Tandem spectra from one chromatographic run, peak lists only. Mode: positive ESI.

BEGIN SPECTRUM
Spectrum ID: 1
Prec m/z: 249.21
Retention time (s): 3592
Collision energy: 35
Peak	Product m/z	height
1	100.86	40
2	114.87	290
3	116.92	160
4	172.90	1000
5	174.93	91
6	202.87	51
7	207.10	58
8	208.05	44
9	221.07	100
10	231.04	205
END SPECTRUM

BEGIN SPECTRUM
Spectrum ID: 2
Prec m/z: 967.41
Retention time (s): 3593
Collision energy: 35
Peak	Product m/z	height
1	536.48	110
2	748.32	268
3	769.51	88
4	793.34	355
5	864.77	531
6	928.69	1000
7	932.38	207
8	945.59	691
9	950.76	209
END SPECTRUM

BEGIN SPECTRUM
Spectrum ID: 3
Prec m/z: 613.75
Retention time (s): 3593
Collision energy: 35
Peak	Product m/z	height
1	437.20	272
2	440.20	280
3	455.24	336
4	485.16	263
5	520.32	357
6	523.66	305
7	526.08	366
8	577.33	1000
9	590.10	361
10	595.84	841
END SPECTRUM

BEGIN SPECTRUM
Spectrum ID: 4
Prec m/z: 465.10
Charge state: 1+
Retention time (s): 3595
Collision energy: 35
Peak	Product m/z	height
1	303.03	1000
END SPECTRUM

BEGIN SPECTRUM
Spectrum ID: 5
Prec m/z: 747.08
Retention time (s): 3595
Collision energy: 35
Peak	Product m/z	height
1	433.41	216
2	467.13	502
3	476.21	385
4	550.19	247
5	567.06	449
6	584.21	375
7	592.84	288
8	603.54	288
9	720.09	419
10	728.87	1000
END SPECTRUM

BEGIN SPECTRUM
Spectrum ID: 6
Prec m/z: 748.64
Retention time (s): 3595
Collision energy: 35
Peak	Product m/z	height
1	236.08	646
2	349.05	213
3	510.73	225
4	519.25	197
5	648.14	341
6	669.38	245
7	682.19	322
8	688.95	1000
9	730.44	774
10	731.13	180
END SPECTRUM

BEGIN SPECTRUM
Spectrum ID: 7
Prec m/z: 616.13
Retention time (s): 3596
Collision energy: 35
Peak	Product m/z	height
1	201.91	258
2	219.10	479
3	234.82	312
4	307.84	416
5	348.05	1000
6	452.10	153
7	487.04	548
8	541.03	210
9	572.47	115
10	597.46	435
END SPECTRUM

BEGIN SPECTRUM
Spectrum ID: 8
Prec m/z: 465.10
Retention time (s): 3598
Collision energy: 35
Peak	Product m/z	height
1	303.05	1000
2	446.19	10
3	447.17	25
END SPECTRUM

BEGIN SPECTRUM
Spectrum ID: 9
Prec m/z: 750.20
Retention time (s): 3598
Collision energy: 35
Peak	Product m/z	height
1	349.69	463
2	358.68	215
3	588.04	340
4	591.42	252
5	671.96	285
6	682.28	257
7	686.93	271
8	704.87	257
9	720.18	355
10	732.23	1000
END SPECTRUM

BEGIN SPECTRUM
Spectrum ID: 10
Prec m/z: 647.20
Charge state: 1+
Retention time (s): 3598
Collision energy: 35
Peak	Product m/z	height
1	291.09	16
2	303.13	1000
3	309.25	19
4	327.22	18
5	345.14	18
6	356.22	16
7	527.87	18
8	601.25	17
9	629.23	112
10	638.70	17
END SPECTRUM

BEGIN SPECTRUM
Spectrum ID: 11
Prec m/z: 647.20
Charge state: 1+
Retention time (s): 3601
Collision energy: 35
Peak	Product m/z	height
1	257.16	12
2	303.04	1000
3	309.32	47
4	345.12	33
5	411.32	11
6	511.36	10
7	561.01	10
8	601.09	13
9	629.28	65
END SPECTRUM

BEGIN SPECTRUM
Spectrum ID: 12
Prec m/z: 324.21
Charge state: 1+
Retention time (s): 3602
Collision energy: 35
Peak	Product m/z	height
1	212.08	27
2	268.12	1000
3	306.15	23
END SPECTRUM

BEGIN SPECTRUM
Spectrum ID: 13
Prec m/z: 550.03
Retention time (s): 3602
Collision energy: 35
Peak	Product m/z	height
1	283.98	42
2	339.13	57
3	348.11	41
4	380.16	194
5	413.02	1000
6	420.80	180
7	444.99	885
8	531.35	50
9	532.31	39
10	540.84	35
END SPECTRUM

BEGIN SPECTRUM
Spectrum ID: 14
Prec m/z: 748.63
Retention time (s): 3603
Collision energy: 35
Peak	Product m/z	height
1	480.18	437
2	509.15	654
3	537.46	438
4	554.39	458
5	586.65	761
6	688.96	433
7	700.31	787
8	720.48	507
9	729.82	1000
10	731.29	450
END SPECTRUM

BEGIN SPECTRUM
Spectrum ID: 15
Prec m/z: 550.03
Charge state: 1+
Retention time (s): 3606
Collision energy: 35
Peak	Product m/z	height
1	219.04	78
2	339.17	26
3	348.36	27
4	380.02	124
5	412.99	1000
6	420.80	217
7	445.00	749
8	474.92	35
9	486.06	24
10	532.29	31
END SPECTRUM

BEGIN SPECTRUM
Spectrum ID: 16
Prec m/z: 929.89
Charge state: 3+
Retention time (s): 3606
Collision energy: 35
Peak	Product m/z	height
1	764.46	542
2	768.14	609
3	796.94	362
4	886.23	326
5	1012.87	690
6	1119.50	1000
7	1146.34	825
8	1164.72	403
9	1440.61	375
10	1502.63	388
END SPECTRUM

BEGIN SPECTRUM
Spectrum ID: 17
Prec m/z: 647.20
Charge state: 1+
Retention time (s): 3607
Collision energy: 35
Peak	Product m/z	height
1	303.08	1000
2	309.06	26
3	345.21	16
4	534.60	12
5	544.91	14
6	551.12	28
7	586.68	16
8	598.92	12
9	609.14	13
10	629.27	42
END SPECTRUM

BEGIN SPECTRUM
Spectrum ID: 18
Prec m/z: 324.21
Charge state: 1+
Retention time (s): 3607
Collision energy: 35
Peak	Product m/z	height
1	211.99	33
2	268.11	1000
3	306.19	17
END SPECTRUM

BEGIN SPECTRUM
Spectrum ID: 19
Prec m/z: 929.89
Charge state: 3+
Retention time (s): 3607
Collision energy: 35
Peak	Product m/z	height
1	761.90	159
2	822.52	183
3	852.34	240
4	884.88	147
5	1013.28	403
6	1033.08	660
7	1146.66	1000
8	1280.45	804
9	1281.35	250
10	1547.64	103
END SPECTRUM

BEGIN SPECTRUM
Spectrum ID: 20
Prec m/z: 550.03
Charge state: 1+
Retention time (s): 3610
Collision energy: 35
Peak	Product m/z	height
1	202.07	16
2	219.03	37
3	283.95	20
4	339.08	28
5	380.11	140
6	413.05	1000
7	420.88	220
8	444.92	817
9	531.22	31
10	532.01	29
END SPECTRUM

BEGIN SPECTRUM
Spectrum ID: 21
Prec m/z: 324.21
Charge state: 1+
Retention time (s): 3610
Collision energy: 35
Peak	Product m/z	height
1	212.09	32
2	268.07	1000
3	306.06	15
END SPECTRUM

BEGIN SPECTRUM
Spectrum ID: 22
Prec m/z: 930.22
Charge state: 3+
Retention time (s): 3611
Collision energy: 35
Peak	Product m/z	height
1	595.26	302
2	644.26	420
3	758.50	1000
4	879.54	420
5	911.24	677
6	912.18	710
7	1030.36	326
8	1240.48	307
9	1279.84	294
10	1925.72	541
END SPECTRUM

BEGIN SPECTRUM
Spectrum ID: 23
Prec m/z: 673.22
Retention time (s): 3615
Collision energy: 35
Peak	Product m/z	height
1	479.55	132
2	488.10	77
3	525.29	96
4	539.92	77
5	584.08	247
6	603.13	91
7	642.23	64
8	653.64	102
9	654.87	1000
10	665.48	68
END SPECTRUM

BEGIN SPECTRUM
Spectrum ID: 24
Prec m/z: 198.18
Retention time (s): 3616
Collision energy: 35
Peak	Product m/z	height
1	68.90	479
2	80.88	488
3	82.92	1000
4	94.87	400
5	96.88	768
6	106.94	499
7	110.91	434
8	120.89	538
9	152.01	577
10	180.08	472
END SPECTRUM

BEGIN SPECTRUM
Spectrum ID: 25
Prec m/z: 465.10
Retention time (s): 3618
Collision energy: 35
Peak	Product m/z	height
1	303.06	1000
2	446.82	12
END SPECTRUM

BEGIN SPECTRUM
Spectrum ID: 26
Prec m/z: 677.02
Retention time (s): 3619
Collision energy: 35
Peak	Product m/z	height
1	389.99	235
2	485.07	357
3	519.16	317
4	526.80	401
5	545.43	227
6	580.35	268
7	632.97	348
8	639.86	240
9	658.73	1000
10	666.99	386
END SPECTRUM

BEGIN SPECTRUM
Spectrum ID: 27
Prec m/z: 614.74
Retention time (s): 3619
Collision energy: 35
Peak	Product m/z	height
1	394.25	214
2	485.19	306
3	509.22	220
4	549.90	175
5	569.03	208
6	570.96	192
7	593.61	352
8	596.04	1000
9	596.86	436
10	597.51	210
END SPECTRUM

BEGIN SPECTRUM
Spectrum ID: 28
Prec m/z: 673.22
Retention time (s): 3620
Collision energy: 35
Peak	Product m/z	height
1	307.04	159
2	423.35	180
3	529.56	113
4	541.85	232
5	550.26	105
6	623.46	91
7	634.13	87
8	655.00	1000
9	655.61	109
10	664.49	125
END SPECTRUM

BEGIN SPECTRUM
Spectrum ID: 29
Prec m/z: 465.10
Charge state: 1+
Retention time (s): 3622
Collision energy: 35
Peak	Product m/z	height
1	303.03	1000
2	446.07	14
3	447.17	13
END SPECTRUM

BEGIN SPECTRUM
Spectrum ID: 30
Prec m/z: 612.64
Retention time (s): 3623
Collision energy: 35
Peak	Product m/z	height
1	358.97	291
2	508.30	408
3	514.30	317
4	515.38	542
5	538.85	576
6	550.32	332
7	573.82	370
8	584.72	323
9	594.16	1000
10	595.48	614
END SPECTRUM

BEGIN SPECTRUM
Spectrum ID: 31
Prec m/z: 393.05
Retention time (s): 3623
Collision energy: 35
Peak	Product m/z	height
1	149.01	654
2	149.85	328
3	150.89	160
4	214.91	1000
5	326.67	210
6	335.18	215
7	343.48	174
8	357.35	151
9	374.24	263
10	375.19	647
END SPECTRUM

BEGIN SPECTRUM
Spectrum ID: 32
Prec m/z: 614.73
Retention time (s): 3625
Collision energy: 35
Peak	Product m/z	height
1	355.52	525
2	485.17	763
3	487.33	330
4	499.09	354
5	517.91	329
6	521.73	687
7	524.23	473
8	568.76	340
9	596.34	1000
10	597.32	359
END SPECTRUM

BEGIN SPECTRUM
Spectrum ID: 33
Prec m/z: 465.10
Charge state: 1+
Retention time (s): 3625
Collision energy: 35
Peak	Product m/z	height
1	303.06	1000
2	447.14	24
END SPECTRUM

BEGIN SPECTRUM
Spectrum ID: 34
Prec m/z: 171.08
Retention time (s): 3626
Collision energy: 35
Peak	Product m/z	height
1	71.88	133
2	88.86	1000
3	110.97	167
4	124.92	129
5	128.88	96
6	129.92	856
7	135.03	76
8	142.90	210
9	152.97	836
10	153.95	161
END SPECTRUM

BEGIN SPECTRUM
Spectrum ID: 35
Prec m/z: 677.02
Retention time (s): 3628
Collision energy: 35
Peak	Product m/z	height
1	544.30	306
2	596.38	327
3	597.66	293
4	608.77	376
5	621.26	608
6	635.61	211
7	641.17	300
8	656.29	236
9	657.96	1000
10	658.79	480
END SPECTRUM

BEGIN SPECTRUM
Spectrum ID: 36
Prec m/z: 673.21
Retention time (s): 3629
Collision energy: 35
Peak	Product m/z	height
1	291.45	134
2	492.35	171
3	493.59	134
4	511.72	163
5	605.26	384
6	618.10	289
7	637.21	292
8	640.49	168
9	655.00	1000
10	660.11	342
END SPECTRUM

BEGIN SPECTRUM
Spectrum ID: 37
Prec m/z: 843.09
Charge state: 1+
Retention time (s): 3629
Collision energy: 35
Peak	Product m/z	height
1	560.61	662
2	588.56	577
3	666.29	480
4	670.62	498
5	713.96	855
6	738.56	396
7	774.91	998
8	775.99	1000
9	799.26	414
10	824.28	503
END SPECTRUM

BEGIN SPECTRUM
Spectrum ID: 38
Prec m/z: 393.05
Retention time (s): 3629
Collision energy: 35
Peak	Product m/z	height
1	112.97	156
2	149.02	214
3	154.97	204
4	178.81	255
5	214.93	1000
6	279.96	167
7	343.28	260
8	347.04	193
9	374.60	720
10	375.36	503
END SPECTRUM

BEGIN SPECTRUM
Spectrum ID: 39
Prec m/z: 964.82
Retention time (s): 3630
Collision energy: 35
Peak	Product m/z	height
1	645.67	214
2	741.93	102
3	803.52	459
4	899.97	344
5	937.72	500
6	945.79	1000
7	954.43	124
END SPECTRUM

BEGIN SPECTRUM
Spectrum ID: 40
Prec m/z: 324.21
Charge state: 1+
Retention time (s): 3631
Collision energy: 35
Peak	Product m/z	height
1	212.12	27
2	268.12	1000
3	306.09	15
END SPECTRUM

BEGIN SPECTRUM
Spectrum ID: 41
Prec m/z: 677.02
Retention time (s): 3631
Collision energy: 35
Peak	Product m/z	height
1	442.06	195
2	463.50	188
3	532.31	290
4	535.44	438
5	570.25	318
6	623.25	176
7	635.98	344
8	647.40	529
9	658.82	1000
10	659.48	316
END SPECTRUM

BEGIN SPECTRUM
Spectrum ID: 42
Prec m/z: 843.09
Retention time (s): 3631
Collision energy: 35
Peak	Product m/z	height
1	544.15	210
2	553.25	354
3	648.62	511
4	688.03	1000
5	696.22	482
6	713.21	446
7	763.31	275
8	811.05	397
9	823.80	257
10	824.83	256
END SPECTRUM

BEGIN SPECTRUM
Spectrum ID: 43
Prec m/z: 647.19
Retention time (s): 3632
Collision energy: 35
Peak	Product m/z	height
1	303.12	1000
2	327.27	31
3	484.55	35
4	517.86	41
5	549.64	33
6	557.82	42
7	562.74	42
8	592.97	55
9	614.81	33
10	629.06	375
END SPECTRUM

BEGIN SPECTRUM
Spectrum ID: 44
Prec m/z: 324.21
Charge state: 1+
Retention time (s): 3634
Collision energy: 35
Peak	Product m/z	height
1	211.99	33
2	268.15	1000
3	306.06	16
END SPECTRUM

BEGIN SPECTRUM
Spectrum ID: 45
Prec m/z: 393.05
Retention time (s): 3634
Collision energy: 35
Peak	Product m/z	height
1	148.78	281
2	150.06	115
3	167.02	155
4	178.83	115
5	214.95	1000
6	280.09	126
7	327.03	257
8	360.96	169
9	374.30	338
10	375.25	659
END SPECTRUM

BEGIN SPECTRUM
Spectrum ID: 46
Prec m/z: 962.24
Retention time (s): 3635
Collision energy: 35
Peak	Product m/z	height
1	308.05	889
2	797.86	443
3	802.28	717
4	881.25	277
5	890.85	1000
6	917.07	698
END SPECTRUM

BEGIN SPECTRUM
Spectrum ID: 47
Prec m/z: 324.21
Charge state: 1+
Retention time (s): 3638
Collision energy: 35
Peak	Product m/z	height
1	212.06	42
2	268.13	1000
3	306.02	24
END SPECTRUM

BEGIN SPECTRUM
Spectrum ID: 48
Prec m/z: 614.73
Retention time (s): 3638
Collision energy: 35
Peak	Product m/z	height
1	269.89	165
2	281.21	169
3	307.45	256
4	473.73	173
5	490.47	197
6	525.56	186
7	549.15	130
8	552.23	175
9	569.83	135
10	596.28	1000
END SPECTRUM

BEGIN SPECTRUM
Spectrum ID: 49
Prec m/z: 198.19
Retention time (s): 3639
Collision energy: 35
Peak	Product m/z	height
1	80.77	489
2	82.90	1000
3	92.87	522
4	94.96	588
5	96.91	826
6	106.94	611
7	120.88	581
8	152.00	743
9	169.99	513
10	180.03	665
END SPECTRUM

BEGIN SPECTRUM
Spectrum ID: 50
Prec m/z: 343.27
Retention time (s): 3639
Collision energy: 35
Peak	Product m/z	height
1	247.28	16
2	254.96	13
3	269.29	15
4	283.17	14
5	297.16	18
6	301.25	15
7	307.30	41
8	315.20	16
9	325.20	1000
10	326.21	20
END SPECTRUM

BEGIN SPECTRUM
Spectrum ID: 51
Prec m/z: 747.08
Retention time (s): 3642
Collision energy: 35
Peak	Product m/z	height
1	355.21	937
2	415.12	596
3	424.94	374
4	531.35	443
5	655.71	476
6	657.42	651
7	688.03	484
8	719.09	406
9	728.44	1000
10	746.93	362
END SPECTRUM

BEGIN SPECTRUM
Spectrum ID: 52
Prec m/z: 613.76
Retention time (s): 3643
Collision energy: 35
Peak	Product m/z	height
1	355.22	615
2	446.19	697
3	453.66	406
4	509.47	564
5	554.51	408
6	568.10	588
7	575.78	539
8	578.21	778
9	595.43	621
10	604.92	1000
END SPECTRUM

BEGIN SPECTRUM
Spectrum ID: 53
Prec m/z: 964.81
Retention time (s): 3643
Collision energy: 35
Peak	Product m/z	height
1	681.16	355
2	772.24	1000
3	791.66	622
END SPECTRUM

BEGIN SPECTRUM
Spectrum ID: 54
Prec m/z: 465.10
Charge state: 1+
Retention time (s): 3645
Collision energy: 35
Peak	Product m/z	height
1	303.07	1000
2	447.09	12
END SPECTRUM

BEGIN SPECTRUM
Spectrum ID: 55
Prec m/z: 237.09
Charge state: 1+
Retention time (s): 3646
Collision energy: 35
Peak	Product m/z	height
1	166.08	16
2	166.89	15
3	179.09	22
4	191.14	55
5	191.98	1000
6	195.96	15
7	200.96	16
8	209.03	311
9	219.16	261
10	219.98	350
END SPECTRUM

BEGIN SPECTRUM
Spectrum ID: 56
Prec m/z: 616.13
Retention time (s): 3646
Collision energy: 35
Peak	Product m/z	height
1	202.06	142
2	218.98	481
3	234.74	326
4	308.10	245
5	325.02	164
6	348.06	1000
7	486.91	716
8	541.06	169
9	566.66	137
10	598.24	259
END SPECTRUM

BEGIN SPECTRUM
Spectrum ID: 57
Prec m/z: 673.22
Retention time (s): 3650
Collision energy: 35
Peak	Product m/z	height
1	267.05	260
2	441.26	162
3	538.42	141
4	540.72	220
5	543.12	147
6	546.27	260
7	554.50	224
8	641.34	185
9	654.65	1000
10	655.44	234
END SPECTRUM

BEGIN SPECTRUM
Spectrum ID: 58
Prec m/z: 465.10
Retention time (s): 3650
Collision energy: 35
Peak	Product m/z	height
1	303.05	1000
END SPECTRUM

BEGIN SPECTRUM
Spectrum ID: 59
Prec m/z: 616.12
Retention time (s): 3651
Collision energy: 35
Peak	Product m/z	height
1	179.08	94
2	202.01	103
3	219.09	946
4	234.88	138
5	308.14	405
6	348.11	1000
7	486.99	859
8	526.37	133
9	541.11	244
10	597.66	154
END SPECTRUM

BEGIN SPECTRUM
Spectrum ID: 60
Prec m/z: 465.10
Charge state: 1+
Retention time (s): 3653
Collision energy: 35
Peak	Product m/z	height
1	303.05	1000
2	447.19	11
END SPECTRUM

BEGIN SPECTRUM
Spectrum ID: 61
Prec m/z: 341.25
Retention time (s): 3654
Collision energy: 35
Peak	Product m/z	height
1	108.92	21
2	121.00	29
3	134.99	46
4	137.06	20
5	245.10	25
6	247.29	53
7	281.34	26
8	283.14	23
9	305.15	55
10	323.22	1000
END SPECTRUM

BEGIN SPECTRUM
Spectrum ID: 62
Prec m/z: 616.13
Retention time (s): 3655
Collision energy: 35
Peak	Product m/z	height
1	201.81	118
2	218.96	485
3	234.76	137
4	308.06	139
5	324.84	92
6	348.14	605
7	412.95	126
8	487.02	1000
9	541.26	222
10	598.21	130
END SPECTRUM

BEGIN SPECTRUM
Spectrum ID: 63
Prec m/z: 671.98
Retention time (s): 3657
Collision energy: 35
Peak	Product m/z	height
1	207.03	58
2	409.04	73
3	412.94	91
4	426.35	65
5	455.49	63
6	542.25	104
7	567.54	60
8	630.68	98
9	636.27	96
10	653.74	1000
END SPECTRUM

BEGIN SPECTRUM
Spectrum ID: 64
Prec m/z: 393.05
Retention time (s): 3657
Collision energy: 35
Peak	Product m/z	height
1	112.80	139
2	148.80	163
3	178.86	166
4	214.94	1000
5	327.04	195
6	332.89	71
7	357.11	113
8	374.41	117
9	375.23	394
10	378.26	72
END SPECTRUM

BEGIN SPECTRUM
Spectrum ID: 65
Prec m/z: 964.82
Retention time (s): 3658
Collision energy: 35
Peak	Product m/z	height
1	563.00	227
2	594.57	189
3	603.32	1000
4	681.24	228
5	718.55	227
6	816.28	729
7	874.73	124
8	936.59	281
9	955.87	828
END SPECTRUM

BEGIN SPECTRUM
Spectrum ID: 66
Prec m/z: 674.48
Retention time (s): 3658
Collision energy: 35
Peak	Product m/z	height
1	334.31	121
2	470.57	81
3	512.95	132
4	584.34	90
5	611.02	90
6	621.20	93
7	628.07	124
8	629.74	280
9	655.97	1000
10	657.16	112
END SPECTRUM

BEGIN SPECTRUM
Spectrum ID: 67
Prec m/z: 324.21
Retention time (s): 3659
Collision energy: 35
Peak	Product m/z	height
1	212.12	29
2	268.13	1000
3	306.07	22
END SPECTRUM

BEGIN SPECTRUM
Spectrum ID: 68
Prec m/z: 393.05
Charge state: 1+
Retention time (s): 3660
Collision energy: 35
Peak	Product m/z	height
1	112.87	108
2	148.96	241
3	150.00	124
4	178.90	245
5	214.94	1000
6	278.90	120
7	327.05	383
8	343.17	168
9	374.28	227
10	375.15	369
END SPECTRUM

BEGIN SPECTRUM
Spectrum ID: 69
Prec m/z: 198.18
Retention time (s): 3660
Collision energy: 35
Peak	Product m/z	height
1	68.88	607
2	80.92	577
3	82.90	973
4	92.85	452
5	96.93	1000
6	106.93	803
7	120.96	492
8	151.98	731
9	170.03	716
10	179.94	844
END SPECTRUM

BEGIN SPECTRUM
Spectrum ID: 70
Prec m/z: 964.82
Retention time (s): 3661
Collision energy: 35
Peak	Product m/z	height
1	278.94	127
2	359.49	248
3	500.26	157
4	605.88	237
5	946.80	1000
END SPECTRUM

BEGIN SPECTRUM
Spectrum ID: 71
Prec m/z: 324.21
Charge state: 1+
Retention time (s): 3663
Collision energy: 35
Peak	Product m/z	height
1	211.97	34
2	268.13	1000
3	306.16	18
END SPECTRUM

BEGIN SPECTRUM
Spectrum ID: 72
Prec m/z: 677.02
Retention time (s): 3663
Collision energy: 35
Peak	Product m/z	height
1	491.27	422
2	618.23	695
3	630.75	396
4	632.19	303
5	635.74	465
6	639.33	1000
7	641.18	329
8	657.54	461
9	658.75	324
10	659.45	603
END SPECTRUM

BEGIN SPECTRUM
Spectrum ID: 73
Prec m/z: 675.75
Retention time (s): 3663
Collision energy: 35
Peak	Product m/z	height
1	248.86	210
2	495.28	150
3	572.40	214
4	585.23	288
5	600.79	361
6	625.39	191
7	636.61	211
8	639.24	160
9	656.74	340
10	657.85	1000
END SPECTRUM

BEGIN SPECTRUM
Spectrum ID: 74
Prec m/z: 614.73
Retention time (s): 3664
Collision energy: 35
Peak	Product m/z	height
1	372.15	362
2	445.76	351
3	449.31	416
4	484.99	413
5	504.90	293
6	526.12	245
7	576.03	348
8	579.12	357
9	596.26	1000
10	597.15	466
END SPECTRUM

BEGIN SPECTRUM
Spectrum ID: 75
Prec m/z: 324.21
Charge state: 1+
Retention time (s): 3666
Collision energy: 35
Peak	Product m/z	height
1	212.11	29
2	268.16	1000
3	306.02	25
END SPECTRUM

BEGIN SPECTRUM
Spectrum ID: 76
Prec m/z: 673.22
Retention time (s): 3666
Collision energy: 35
Peak	Product m/z	height
1	427.49	112
2	511.15	98
3	540.29	170
4	574.53	108
5	583.29	103
6	599.20	98
7	609.21	108
8	650.91	130
9	654.83	1000
10	663.34	115
END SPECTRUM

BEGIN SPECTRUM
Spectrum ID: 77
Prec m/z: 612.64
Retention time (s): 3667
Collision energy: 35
Peak	Product m/z	height
1	266.02	295
2	358.69	329
3	426.53	290
4	483.32	623
5	506.57	844
6	513.67	296
7	522.37	325
8	577.14	559
9	592.77	685
10	594.20	1000
END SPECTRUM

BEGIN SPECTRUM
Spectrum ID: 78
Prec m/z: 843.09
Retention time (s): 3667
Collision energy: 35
Peak	Product m/z	height
1	288.99	331
2	463.17	610
3	524.48	482
4	630.03	380
5	651.25	814
6	654.66	562
7	694.80	922
8	711.59	588
9	806.24	1000
10	825.63	222
END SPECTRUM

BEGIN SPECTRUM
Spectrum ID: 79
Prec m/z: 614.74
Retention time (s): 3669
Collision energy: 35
Peak	Product m/z	height
1	425.18	200
2	442.07	182
3	555.01	286
4	564.70	246
5	569.15	225
6	573.48	231
7	575.88	271
8	578.39	238
9	596.27	1000
10	597.18	616
END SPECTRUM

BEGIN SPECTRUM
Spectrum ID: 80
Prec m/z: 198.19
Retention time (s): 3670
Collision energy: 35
Peak	Product m/z	height
1	68.88	668
2	80.93	505
3	82.89	1000
4	94.89	504
5	96.92	908
6	106.94	443
7	121.01	623
8	152.03	706
9	169.97	465
10	179.95	610
END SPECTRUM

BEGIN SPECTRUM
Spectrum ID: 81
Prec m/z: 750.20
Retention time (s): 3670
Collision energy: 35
Peak	Product m/z	height
1	463.37	536
2	535.22	252
3	649.39	332
4	682.38	812
5	703.74	378
6	713.68	248
7	731.33	413
8	732.12	765
9	733.36	471
10	737.31	1000
END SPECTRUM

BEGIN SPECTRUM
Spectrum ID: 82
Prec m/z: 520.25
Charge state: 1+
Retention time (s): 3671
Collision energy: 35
Peak	Product m/z	height
1	285.27	27
2	294.42	16
3	312.26	30
4	358.22	1000
5	382.17	17
6	412.13	22
7	456.98	15
8	476.17	14
9	501.87	36
10	503.11	74
END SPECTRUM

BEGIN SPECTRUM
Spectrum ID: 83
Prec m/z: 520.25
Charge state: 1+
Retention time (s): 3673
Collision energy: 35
Peak	Product m/z	height
1	209.97	16
2	251.35	15
3	252.07	12
4	312.26	39
5	314.12	14
6	358.27	1000
7	390.83	12
8	501.90	32
9	502.72	14
10	503.45	22
END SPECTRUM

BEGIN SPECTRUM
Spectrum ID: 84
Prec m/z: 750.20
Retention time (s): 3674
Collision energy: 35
Peak	Product m/z	height
1	307.30	620
2	536.29	356
3	557.52	252
4	621.38	322
5	691.19	277
6	708.65	202
7	712.00	436
8	731.79	553
9	732.70	626
10	737.48	1000
END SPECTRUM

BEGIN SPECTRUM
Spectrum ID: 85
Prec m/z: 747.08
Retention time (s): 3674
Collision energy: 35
Peak	Product m/z	height
1	255.23	501
2	318.86	536
3	580.18	875
4	608.06	469
5	645.45	458
6	648.73	699
7	713.01	768
8	727.92	1000
9	728.86	721
10	734.39	795
END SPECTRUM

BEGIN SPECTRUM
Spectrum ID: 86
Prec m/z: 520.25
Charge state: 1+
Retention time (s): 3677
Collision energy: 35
Peak	Product m/z	height
1	312.30	18
2	358.15	1000
3	382.44	17
4	383.44	11
5	390.51	17
6	430.12	13
7	499.14	16
8	502.37	43
9	503.31	10
END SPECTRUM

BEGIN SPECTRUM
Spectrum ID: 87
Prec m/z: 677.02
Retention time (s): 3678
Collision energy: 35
Peak	Product m/z	height
1	369.32	298
2	422.35	252
3	441.13	282
4	471.25	233
5	568.86	418
6	579.19	311
7	619.36	653
8	635.71	266
9	658.85	1000
10	660.78	427
END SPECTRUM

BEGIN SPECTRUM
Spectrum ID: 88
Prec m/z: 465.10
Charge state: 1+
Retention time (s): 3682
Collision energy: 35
Peak	Product m/z	height
1	303.15	1000
2	446.80	19
END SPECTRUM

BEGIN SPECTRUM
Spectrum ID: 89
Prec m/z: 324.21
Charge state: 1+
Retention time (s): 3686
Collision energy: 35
Peak	Product m/z	height
1	212.01	35
2	268.12	1000
3	306.08	20
END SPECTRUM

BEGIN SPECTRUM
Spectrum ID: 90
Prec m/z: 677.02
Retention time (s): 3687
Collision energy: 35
Peak	Product m/z	height
1	342.30	418
2	403.45	438
3	505.21	226
4	515.10	279
5	596.20	248
6	605.49	520
7	623.21	369
8	644.35	356
9	658.49	1000
10	659.29	377
END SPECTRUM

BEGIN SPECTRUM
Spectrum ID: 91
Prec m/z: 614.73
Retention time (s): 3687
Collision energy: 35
Peak	Product m/z	height
1	357.19	266
2	450.77	306
3	485.25	520
4	538.72	311
5	556.51	251
6	567.17	387
7	582.42	348
8	585.47	392
9	596.39	1000
10	597.24	367
END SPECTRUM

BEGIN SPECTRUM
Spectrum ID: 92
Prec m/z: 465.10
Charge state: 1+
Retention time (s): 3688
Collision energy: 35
Peak	Product m/z	height
1	303.04	1000
2	447.34	14
END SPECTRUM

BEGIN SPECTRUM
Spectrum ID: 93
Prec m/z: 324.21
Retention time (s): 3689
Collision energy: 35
Peak	Product m/z	height
1	212.07	34
2	268.12	1000
3	306.07	17
END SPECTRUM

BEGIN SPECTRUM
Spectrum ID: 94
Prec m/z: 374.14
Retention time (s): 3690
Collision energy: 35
Peak	Product m/z	height
1	284.10	1000
2	328.13	10
3	356.18	35
4	357.13	10
END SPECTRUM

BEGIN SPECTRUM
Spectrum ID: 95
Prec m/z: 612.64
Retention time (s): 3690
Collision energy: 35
Peak	Product m/z	height
1	323.38	521
2	397.10	253
3	539.07	423
4	544.17	486
5	555.37	253
6	566.91	407
7	572.14	707
8	577.16	414
9	580.08	382
10	594.71	1000
END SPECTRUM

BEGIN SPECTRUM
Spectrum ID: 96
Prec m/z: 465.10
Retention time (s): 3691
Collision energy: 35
Peak	Product m/z	height
1	303.01	1000
2	447.12	21
END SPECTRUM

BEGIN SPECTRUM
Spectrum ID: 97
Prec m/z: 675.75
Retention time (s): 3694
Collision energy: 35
Peak	Product m/z	height
1	410.13	308
2	461.13	487
3	472.89	598
4	630.55	1000
5	636.03	721
6	655.75	542
7	658.51	996
8	659.66	415
9	672.16	404
10	675.69	387
END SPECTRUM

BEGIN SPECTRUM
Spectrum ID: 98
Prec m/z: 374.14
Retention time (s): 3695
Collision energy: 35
Peak	Product m/z	height
1	284.02	1000
2	311.05	12
3	337.85	14
4	356.16	23
END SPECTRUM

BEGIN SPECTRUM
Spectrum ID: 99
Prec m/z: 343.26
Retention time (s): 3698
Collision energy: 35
Peak	Product m/z	height
1	122.95	10
2	238.88	12
3	247.15	22
4	255.11	13
5	296.83	18
6	307.19	48
7	315.31	16
8	325.21	1000
END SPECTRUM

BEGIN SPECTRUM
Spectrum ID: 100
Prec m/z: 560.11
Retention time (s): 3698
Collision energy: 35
Peak	Product m/z	height
1	178.90	170
2	219.10	1000
3	251.00	478
4	348.15	354
5	357.00	155
6	380.31	149
7	430.80	793
8	484.92	149
9	485.97	167
10	541.93	347
END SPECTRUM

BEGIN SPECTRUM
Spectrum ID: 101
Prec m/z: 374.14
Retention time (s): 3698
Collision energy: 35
Peak	Product m/z	height
1	284.06	1000
2	325.26	13
3	355.52	28
4	356.20	61
5	357.12	17
6	358.49	11
END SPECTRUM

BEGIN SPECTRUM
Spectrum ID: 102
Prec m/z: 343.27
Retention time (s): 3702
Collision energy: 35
Peak	Product m/z	height
1	122.87	18
2	149.14	11
3	255.07	19
4	269.24	27
5	285.04	10
6	297.22	14
7	301.71	18
8	307.21	48
9	315.08	30
10	325.25	1000
END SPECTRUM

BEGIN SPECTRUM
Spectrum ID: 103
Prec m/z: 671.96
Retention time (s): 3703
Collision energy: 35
Peak	Product m/z	height
1	214.96	65
2	237.29	63
3	238.39	60
4	305.23	54
5	380.22	79
6	567.34	114
7	568.14	61
8	571.51	56
9	582.27	119
10	653.75	1000
END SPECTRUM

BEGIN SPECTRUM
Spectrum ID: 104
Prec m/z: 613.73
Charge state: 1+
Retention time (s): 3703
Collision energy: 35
Peak	Product m/z	height
1	321.15	661
2	354.78	391
3	361.23	344
4	415.27	364
5	484.79	445
6	574.57	404
7	585.24	450
8	595.87	1000
9	596.99	577
10	604.36	562
END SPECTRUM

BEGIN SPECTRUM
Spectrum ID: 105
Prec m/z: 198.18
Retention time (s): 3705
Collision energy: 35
Peak	Product m/z	height
1	68.90	407
2	80.83	366
3	82.86	843
4	94.99	419
5	96.91	1000
6	106.85	487
7	120.99	433
8	152.00	562
9	170.08	406
10	180.08	486
END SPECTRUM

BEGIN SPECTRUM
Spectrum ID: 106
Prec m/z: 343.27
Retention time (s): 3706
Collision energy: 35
Peak	Product m/z	height
1	253.20	10
2	255.11	14
3	269.14	12
4	297.18	16
5	299.15	12
6	301.89	25
7	307.31	29
8	310.99	13
9	325.22	1000
10	325.98	12
END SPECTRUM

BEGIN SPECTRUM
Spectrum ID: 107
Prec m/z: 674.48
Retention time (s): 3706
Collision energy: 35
Peak	Product m/z	height
1	415.04	246
2	433.11	302
3	470.18	342
4	591.91	644
5	614.61	253
6	629.58	579
7	638.26	225
8	653.73	380
9	656.02	1000
10	674.65	386
END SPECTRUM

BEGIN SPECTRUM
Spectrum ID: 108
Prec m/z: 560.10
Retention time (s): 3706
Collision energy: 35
Peak	Product m/z	height
1	179.00	154
2	219.08	1000
3	250.98	381
4	348.08	956
5	380.18	228
6	430.81	721
7	470.95	89
8	486.01	148
9	542.30	171
10	559.75	86
END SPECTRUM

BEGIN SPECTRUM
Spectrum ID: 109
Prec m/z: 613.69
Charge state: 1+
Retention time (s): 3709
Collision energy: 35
Peak	Product m/z	height
1	309.23	276
2	433.26	278
3	470.13	563
4	484.57	621
5	485.23	722
6	508.93	260
7	523.81	622
8	595.86	1000
9	597.04	759
10	599.14	474
END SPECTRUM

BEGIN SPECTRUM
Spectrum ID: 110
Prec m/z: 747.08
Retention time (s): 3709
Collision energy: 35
Peak	Product m/z	height
1	317.26	429
2	380.79	378
3	398.91	393
4	453.67	199
5	463.50	451
6	660.66	635
7	682.21	758
8	704.48	894
9	719.81	223
10	728.15	1000
END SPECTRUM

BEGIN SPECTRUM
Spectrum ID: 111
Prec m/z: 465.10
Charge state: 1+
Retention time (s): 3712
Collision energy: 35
Peak	Product m/z	height
1	303.06	1000
2	447.19	18
END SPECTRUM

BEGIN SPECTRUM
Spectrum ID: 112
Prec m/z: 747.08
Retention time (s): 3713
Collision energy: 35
Peak	Product m/z	height
1	268.11	743
2	273.19	859
3	282.91	559
4	572.90	648
5	656.81	781
6	686.53	790
7	703.55	754
8	713.88	874
9	724.27	1000
10	747.46	693
END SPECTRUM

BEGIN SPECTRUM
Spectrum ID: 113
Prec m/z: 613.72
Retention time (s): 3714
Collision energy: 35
Peak	Product m/z	height
1	339.21	275
2	444.82	443
3	485.01	938
4	486.10	517
5	542.04	298
6	567.44	289
7	581.88	553
8	585.88	365
9	595.14	1000
10	596.04	804
END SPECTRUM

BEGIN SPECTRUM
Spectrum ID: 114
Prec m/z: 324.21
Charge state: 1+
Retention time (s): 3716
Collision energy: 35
Peak	Product m/z	height
1	212.04	31
2	268.11	1000
3	305.98	19
END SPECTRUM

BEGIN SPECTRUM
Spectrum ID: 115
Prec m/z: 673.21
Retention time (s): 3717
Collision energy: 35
Peak	Product m/z	height
1	220.97	187
2	281.93	157
3	303.13	373
4	381.22	191
5	483.53	153
6	492.92	191
7	617.26	153
8	637.05	210
9	653.80	644
10	655.36	1000
END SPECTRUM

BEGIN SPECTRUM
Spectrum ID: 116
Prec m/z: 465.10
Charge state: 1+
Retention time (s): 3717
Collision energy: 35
Peak	Product m/z	height
1	303.08	1000
2	446.45	12
3	456.28	13
END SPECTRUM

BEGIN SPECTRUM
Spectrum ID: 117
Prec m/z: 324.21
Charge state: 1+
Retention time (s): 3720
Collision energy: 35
Peak	Product m/z	height
1	212.10	32
2	268.13	1000
3	306.35	18
END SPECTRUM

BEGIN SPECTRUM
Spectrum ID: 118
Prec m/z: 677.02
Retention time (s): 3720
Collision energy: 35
Peak	Product m/z	height
1	503.40	996
2	532.99	1000
3	602.52	404
4	615.57	281
5	616.42	277
6	631.02	448
7	635.95	252
8	658.63	705
9	659.30	353
10	668.75	668
END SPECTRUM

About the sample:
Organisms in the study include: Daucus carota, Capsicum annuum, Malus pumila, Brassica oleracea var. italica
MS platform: LTQ-FT (Thermo Fisher Scientific)
Sample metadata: organism: Allium cepa; tissue: peeled bulb; isolate: KDRI2022_SE62_KP012
Study: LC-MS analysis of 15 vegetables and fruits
